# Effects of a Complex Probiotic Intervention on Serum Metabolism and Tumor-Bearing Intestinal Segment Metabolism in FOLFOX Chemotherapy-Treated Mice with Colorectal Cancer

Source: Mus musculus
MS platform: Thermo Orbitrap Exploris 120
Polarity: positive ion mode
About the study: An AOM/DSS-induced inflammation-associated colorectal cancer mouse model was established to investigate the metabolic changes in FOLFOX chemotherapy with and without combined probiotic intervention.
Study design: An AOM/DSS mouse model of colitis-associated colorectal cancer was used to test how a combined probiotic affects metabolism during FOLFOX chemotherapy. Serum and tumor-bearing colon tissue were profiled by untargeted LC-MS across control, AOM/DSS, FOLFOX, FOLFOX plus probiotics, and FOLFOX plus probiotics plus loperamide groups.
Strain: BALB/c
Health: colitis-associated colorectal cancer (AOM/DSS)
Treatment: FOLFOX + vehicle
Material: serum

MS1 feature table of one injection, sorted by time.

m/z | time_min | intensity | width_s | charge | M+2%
433.331 | 0.39 | 3.9e5 | 4 | - | -
161.117 | 0.39 | 3.9e5 | 4 | - | -
132.044 | 0.39 | 3.6e5 | 3 | - | -
72.081 | 0.39 | 3.6e5 | 11 | - | -
684.203 | 0.39 | 3.6e5 | 11 | 1 | 67
288.253 | 0.39 | 3.5e5 | 3 | - | -
584.473 | 0.39 | 3.3e5 | 9 | - | -
294.243 | 0.39 | 3.1e5 | 6 | - | -
117.091 | 0.39 | 2.9e5 | 3 | - | -
482.405 | 0.39 | 2.7e5 | 4 | - | -
496.421 | 0.39 | 2.6e5 | 7 | - | -
851.252 | 0.39 | 2.6e5 | 3 | - | -
117.102 | 0.40 | 2.1e6 | 2 | - | -
245.136 | 0.40 | 2.0e6 | 3 | - | -
179.128 | 0.40 | 1.8e6 | 3 | - | -
88.076 | 0.40 | 1.6e6 | 11 | - | -
342.248 | 0.40 | 1.3e6 | 3 | - | -
114.091 | 0.40 | 1.1e6 | 3 | - | -
157.076 | 0.40 | 9.3e5 | 4 | - | -
103.075 | 0.40 | 9.0e5 | 4 | - | -
146.060 | 0.40 | 8.2e5 | 3 | - | -
122.071 | 0.40 | 6.8e5 | 5 | - | -
261.110 | 0.40 | 6.1e5 | 3 | - | -
268.212 | 0.40 | 5.6e5 | 3 | - | -
610.184 | 0.40 | 4.7e5 | 12 | 1 | -
201.110 | 0.40 | 3.8e5 | 3 | - | -
658.511 | 0.40 | 3.6e5 | 9 | - | -
540.447 | 0.40 | 3.6e5 | 9 | - | -
628.500 | 0.40 | 3.4e5 | 11 | - | -
158.060 | 0.41 | 2.6e6 | 5 | 1 | -
740.523 | 0.41 | 2.1e6 | 5 | 1 | -
284.207 | 0.41 | 1.9e6 | 4 | - | -
125.071 | 0.41 | 1.6e6 | 7 | - | -
328.234 | 0.41 | 1.5e6 | 2 | - | -
219.076 | 0.41 | 1.1e6 | 4 | - | -
108.056 | 0.41 | 1.1e6 | 9 | - | -
220.108 | 0.41 | 1.0e6 | 4 | - | -
172.087 | 0.41 | 7.1e5 | 9 | - | -
354.337 | 0.41 | 3.9e5 | 5 | - | -
237.149 | 0.41 | 3.9e5 | 4 | - | -
292.227 | 0.41 | 2.5e5 | 3 | - | -
149.071 | 0.41 | 2.2e5 | 7 | - | -
231.120 | 0.42 | 2.2e6 | 2 | - | -
347.222 | 0.42 | 2.1e6 | 2 | - | -
221.092 | 0.42 | 1.7e6 | 3 | - | -
165.112 | 0.42 | 1.6e6 | 3 | - | -
254.196 | 0.42 | 1.3e6 | 2 | - | -
174.149 | 0.42 | 1.3e6 | 3 | - | -
86.060 | 0.42 | 9.8e5 | 5 | - | -
130.086 | 0.42 | 8.6e5 | 3 | - | -
122.081 | 0.42 | 5.9e5 | 13 | - | -
907.530 | 0.42 | 5.2e5 | 3 | - | -
296.258 | 0.42 | 3.1e5 | 5 | - | -
124.087 | 0.42 | 2.1e5 | 5 | - | -
78.175 | 0.43 | 2.6e6 | 3 | - | -
253.165 | 0.43 | 1.4e6 | 3 | - | -
792.552 | 0.43 | 1.3e6 | 4 | - | -
87.055 | 0.43 | 3.3e5 | 8 | - | -
862.599 | 0.44 | 2.6e6 | 2 | - | -
281.175 | 0.44 | 2.5e6 | 3 | - | -
990.703 | 0.44 | 2.5e6 | 2 | 1 | -
334.295 | 0.44 | 1.6e6 | 2 | - | -
758.499 | 0.44 | 1.2e6 | 6 | - | -
799.670 | 0.44 | 1.2e6 | 7 | - | -
520.509 | 0.44 | 9.1e5 | 2 | - | -
755.609 | 0.44 | 7.9e5 | 7 | - | -
279.159 | 0.44 | 6.3e5 | 13 | - | -
781.628 | 0.44 | 6.0e5 | 6 | - | -
218.092 | 0.45 | 2.9e6 | 6 | 1 | -
240.181 | 0.45 | 2.5e6 | 3 | - | -
89.060 | 0.45 | 2.1e6 | 3 | - | -
233.079 | 0.45 | 1.6e6 | 3 | - | -
803.604 | 0.45 | 1.4e6 | 5 | - | -
212.149 | 0.45 | 1.2e6 | 3 | - | -
833.654 | 0.45 | 9.3e5 | 6 | - | -
168.123 | 0.45 | 9.0e5 | 3 | - | -
133.086 | 0.45 | 8.1e5 | 5 | - | -
717.592 | 0.45 | 7.7e5 | 7 | 1 | -
745.628 | 0.45 | 6.5e5 | 3 | - | -
170.071 | 0.45 | 6.5e5 | 7 | - | -
89.738 | 0.45 | 5.7e5 | 7 | - | -
226.159 | 0.45 | 4.0e5 | 12 | - | -
90.521 | 0.45 | 3.5e5 | 5 | - | -
81.290 | 0.45 | 3.5e5 | 7 | - | -
89.849 | 0.45 | 3.0e5 | 5 | - | -
103.131 | 0.45 | 2.6e5 | 9 | - | -
448.343 | 0.45 | 2.6e5 | 4 | - | -
920.585 | 0.45 | 2.1e5 | 6 | - | -
81.401 | 0.45 | 2.0e5 | 4 | - | -
783.638 | 0.46 | 1.7e6 | 7 | 1 | -
757.623 | 0.46 | 1.7e6 | 7 | - | -
689.559 | 0.46 | 1.6e6 | 7 | 1 | -
581.240 | 0.46 | 1.2e6 | 5 | - | -
78.287 | 0.46 | 1.2e6 | 5 | - | -
256.175 | 0.46 | 1.2e6 | 3 | - | -
725.560 | 0.46 | 9.5e5 | 7 | 1 | -
727.575 | 0.46 | 9.2e5 | 7 | - | -
173.078 | 0.46 | 9.0e5 | 3 | - | -
118.086 | 0.46 | 8.8e5 | 5 | - | -
253.143 | 0.46 | 8.4e5 | 3 | - | -
835.658 | 0.46 | 7.1e5 | 4 | - | -
126.074 | 0.46 | 5.5e5 | 4 | - | -
90.186 | 0.46 | 4.3e5 | 7 | - | -
675.543 | 0.46 | 4.1e5 | 6 | - | -
431.315 | 0.46 | 3.6e5 | 6 | - | -
89.514 | 0.46 | 2.5e5 | 3 | - | -
321.131 | 0.48 | 2.2e6 | 3 | - | -
165.076 | 0.48 | 2.0e6 | 3 | - | -
306.264 | 0.48 | 1.6e6 | 3 | - | -
337.105 | 0.48 | 1.2e6 | 3 | - | -
135.080 | 0.48 | 9.0e5 | 3 | - | -
426.358 | 0.48 | 7.9e5 | 7 | - | -
305.157 | 0.48 | 7.4e5 | 3 | - | -
90.410 | 0.48 | 6.3e5 | 7 | - | -
279.232 | 0.48 | 6.2e5 | 2 | - | -
835.646 | 0.48 | 4.6e5 | 4 | - | -
829.618 | 0.48 | 3.8e5 | 5 | - | -
428.374 | 0.48 | 3.4e5 | 7 | - | -
90.179 | 0.49 | 2.3e6 | 5 | - | -
86.953 | 0.49 | 2.2e6 | 5 | - | -
365.157 | 0.49 | 1.1e6 | 4 | - | -
298.274 | 0.49 | 9.3e5 | 3 | - | -
280.263 | 0.49 | 9.0e5 | 3 | - | -
83.060 | 0.49 | 8.4e5 | 11 | - | -
839.528 | 0.49 | 8.3e5 | 3 | - | -
349.183 | 0.49 | 7.4e5 | 3 | - | -
855.501 | 0.49 | 6.7e5 | 3 | - | -
104.071 | 0.49 | 3.6e5 | 3 | - | -
130.159 | 0.49 | 3.4e5 | 11 | - | -
708.600 | 0.49 | 2.2e5 | 3 | - | -
227.175 | 0.50 | 1.5e6 | 3 | - | -
372.259 | 0.50 | 7.2e5 | 3 | - | -
185.128 | 0.50 | 6.9e5 | 3 | - | -
764.603 | 0.50 | 5.5e5 | 8 | - | -
78.399 | 0.50 | 3.6e5 | 3 | - | -
733.557 | 0.50 | 3.3e5 | 5 | - | -
177.066 | 0.50 | 3.0e5 | 5 | - | -
102.091 | 0.50 | 2.9e5 | 9 | - | -
771.570 | 0.50 | 2.7e5 | 4 | - | -
371.228 | 0.51 | 2.6e6 | 4 | 1 | -
365.232 | 0.51 | 1.6e6 | 3 | - | -
111.055 | 0.51 | 1.6e6 | 7 | - | -
538.431 | 0.51 | 1.5e6 | 3 | - | -
409.184 | 0.51 | 1.3e6 | 3 | - | -
416.286 | 0.51 | 8.2e5 | 3 | - | -
393.210 | 0.51 | 7.8e5 | 3 | - | -
84.081 | 0.51 | 3.9e5 | 11 | - | -
827.570 | 0.51 | 3.7e5 | 3 | - | -
181.028 | 0.51 | 3.2e5 | 6 | - | -
158.012 | 0.51 | 3.0e5 | 5 | - | -
101.071 | 0.51 | 2.3e5 | 11 | - | -
116.071 | 0.52 | 2.2e6 | 3 | - | -
786.526 | 0.52 | 1.7e6 | 7 | 1 | -
900.683 | 0.52 | 1.0e6 | 3 | - | -
728.559 | 0.52 | 9.2e5 | 3 | - | -
760.493 | 0.52 | 8.2e5 | 5 | - | -
787.509 | 0.52 | 8.0e5 | 7 | - | -
140.002 | 0.52 | 6.2e5 | 7 | - | -
764.522 | 0.52 | 6.2e5 | 3 | 1 | -
842.663 | 0.52 | 3.2e5 | 7 | - | -
427.361 | 0.52 | 2.6e5 | 5 | - | -
84.044 | 0.52 | 2.0e5 | 9 | - | -
878.698 | 0.53 | 2.4e6 | 2 | - | -
92.957 | 0.53 | 2.2e6 | 2 | - | -
87.064 | 0.53 | 1.7e6 | 9 | - | -
453.210 | 0.53 | 1.5e6 | 3 | - | -
880.714 | 0.53 | 1.0e6 | 3 | - | -
866.662 | 0.54 | 2.3e6 | 3 | - | -
497.237 | 0.54 | 1.7e6 | 3 | - | -
153.066 | 0.54 | 1.4e6 | 3 | - | -
767.616 | 0.54 | 8.0e5 | 2 | - | -
774.541 | 0.55 | 1.4e6 | 3 | - | -
208.653 | 0.55 | 1.3e6 | 3 | - | -
91.177 | 0.56 | 2.1e6 | 3 | - | -
202.653 | 0.56 | 1.3e6 | 3 | - | -
91.288 | 0.56 | 1.1e6 | 2 | - | -
750.540 | 0.58 | 2.0e6 | 6 | 1 | -
90.402 | 0.58 | 1.6e6 | 3 | - | -
201.645 | 0.58 | 1.6e6 | 3 | - | -
795.570 | 0.59 | 1.1e6 | 4 | - | -
87.736 | 0.60 | 2.6e6 | 6 | - | -
196.652 | 0.60 | 1.2e6 | 4 | - | -
829.618 | 0.61 | 1.2e6 | 3 | - | -
190.148 | 0.61 | 1.0e6 | 4 | - | -
84.844 | 0.61 | 8.0e5 | 3 | - | -
87.398 | 0.62 | 2.4e6 | 3 | - | -
189.645 | 0.62 | 2.3e6 | 4 | - | -
759.430 | 0.62 | 2.2e6 | 3 | 1 | -
730.575 | 0.62 | 2.1e6 | 7 | - | -
86.728 | 0.62 | 1.9e6 | 3 | - | -
87.510 | 0.62 | 1.6e6 | 4 | - | -
189.767 | 0.62 | 1.5e6 | 3 | - | -
84.062 | 0.62 | 1.4e6 | 4 | - | -
719.580 | 0.62 | 1.4e6 | 5 | - | -
728.562 | 0.62 | 1.3e6 | 7 | - | -
85.955 | 0.62 | 1.0e6 | 3 | - | -
189.894 | 0.62 | 1.0e6 | 3 | - | -
88.503 | 0.62 | 1.0e6 | 4 | - | -
193.098 | 0.62 | 1.0e6 | 3 | - | -
190.019 | 0.62 | 1.0e6 | 3 | - | -
